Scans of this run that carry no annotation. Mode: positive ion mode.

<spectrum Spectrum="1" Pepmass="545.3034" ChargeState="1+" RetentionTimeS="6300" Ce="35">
<moz>269.085 283.267 339.040 371.158 383.291 397.201 409.217 411.202 413.368 414.976 457.237 471.048 485.327 487.434 495.397 501.406 513.346 526.581 527.413</moz>
<h>5 5 4 4 5 6 100 60 4 5 18 7 8 24 6 5 6 9 33</h>
</spectrum>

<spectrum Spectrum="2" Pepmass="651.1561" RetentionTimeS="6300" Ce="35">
<moz>271.079 519.129 533.480 591.284 593.364 619.308 632.482</moz>
<h>51 33 4 52 100 9 4</h>
</spectrum>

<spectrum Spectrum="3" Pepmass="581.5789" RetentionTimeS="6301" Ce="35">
<moz>365.211 429.734 536.254 564.755</moz>
<h>100 57 46 57</h>
</spectrum>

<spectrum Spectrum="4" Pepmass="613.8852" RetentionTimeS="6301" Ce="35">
<moz>311.212 357.269 439.519 543.594 578.728 596.393</moz>
<h>100 64 35 33 38 73</h>
</spectrum>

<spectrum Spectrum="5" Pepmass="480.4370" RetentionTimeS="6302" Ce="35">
<moz>358.131 394.572 462.491</moz>
<h>69 72 100</h>
</spectrum>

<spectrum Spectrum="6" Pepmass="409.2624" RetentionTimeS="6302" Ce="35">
<moz>293.033 303.132 349.434 365.300 391.406</moz>
<h>54 100 61 54 43</h>
</spectrum>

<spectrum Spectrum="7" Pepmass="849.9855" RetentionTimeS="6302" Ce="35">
<moz>307.207 321.008 409.423 595.265 675.380 703.296 706.123 787.403 803.331</moz>
<h>34 56 45 41 56 59 46 100 81</h>
</spectrum>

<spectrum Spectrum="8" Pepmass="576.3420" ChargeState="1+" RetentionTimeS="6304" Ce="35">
<moz>162.986 176.977 190.900 207.059 219.006 221.186 234.928 251.011 263.128 279.011 295.020 307.015 338.947 350.925 468.477 469.089</moz>
<h>17 7 26 70 25 6 11 100 42 13 11 12 6 10 6 18</h>
</spectrum>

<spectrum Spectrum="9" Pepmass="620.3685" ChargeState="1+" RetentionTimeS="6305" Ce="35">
<moz>177.137 190.964 207.046 219.054 221.056 235.069 237.187 251.046 263.066 264.926 279.040 295.058 306.962 322.895 338.754 350.948 394.852 423.058 512.744</moz>
<h>5 44 56 38 20 56 5 100 61 7 32 10 15 27 5 10 5 5 15</h>
</spectrum>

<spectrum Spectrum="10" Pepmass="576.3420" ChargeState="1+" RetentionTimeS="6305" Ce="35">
<moz>162.947 177.085 191.015 207.018 208.159 218.949 220.042 221.044 235.035 251.000 252.013 263.066 264.168 278.921 294.898 306.902 338.729 350.797 426.821 468.234 468.935 469.929</moz>
<h>12 5 22 77 13 27 6 4 8 100 21 39 6 15 16 13 10 12 4 8 20 9</h>
</spectrum>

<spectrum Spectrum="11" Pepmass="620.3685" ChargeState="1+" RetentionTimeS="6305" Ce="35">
<moz>190.979 192.014 207.055 208.144 218.984 219.928 221.017 222.121 234.967 235.909 250.983 252.102 263.107 264.099 278.922 279.920 294.865 295.937 306.849 307.909 309.173 323.038 324.093 351.214 352.094 512.424 513.434 514.136</moz>
<h>48 21 55 25 48 29 10 12 43 22 100 74 50 50 24 12 17 12 12 12 7 16 16 13 7 8 17 10</h>
</spectrum>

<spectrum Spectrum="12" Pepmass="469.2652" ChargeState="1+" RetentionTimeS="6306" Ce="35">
<moz>148.993 157.125 162.200 215.144 216.110 228.968 267.210 269.238 285.103 292.974 304.932 307.229 334.857 351.341 359.011 387.650 397.902 404.904 414.983 424.974 428.082 447.149 451.109 451.952 455.556 456.948 459.653 460.883</moz>
<h>12 10 11 12 41 15 12 15 12 9 18 16 12 15 12 12 34 11 18 10 100 16 80 27 19 13 52 26</h>
</spectrum>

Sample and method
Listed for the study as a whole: Petroselinum crispum, blank sample
Mass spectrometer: LTQ-FT (Thermo Fisher Scientific)
Sample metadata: cultivar: Paramount; organism: Petroselinum crispum; tissue: shoot
Title: LC-MS analysis of parsley
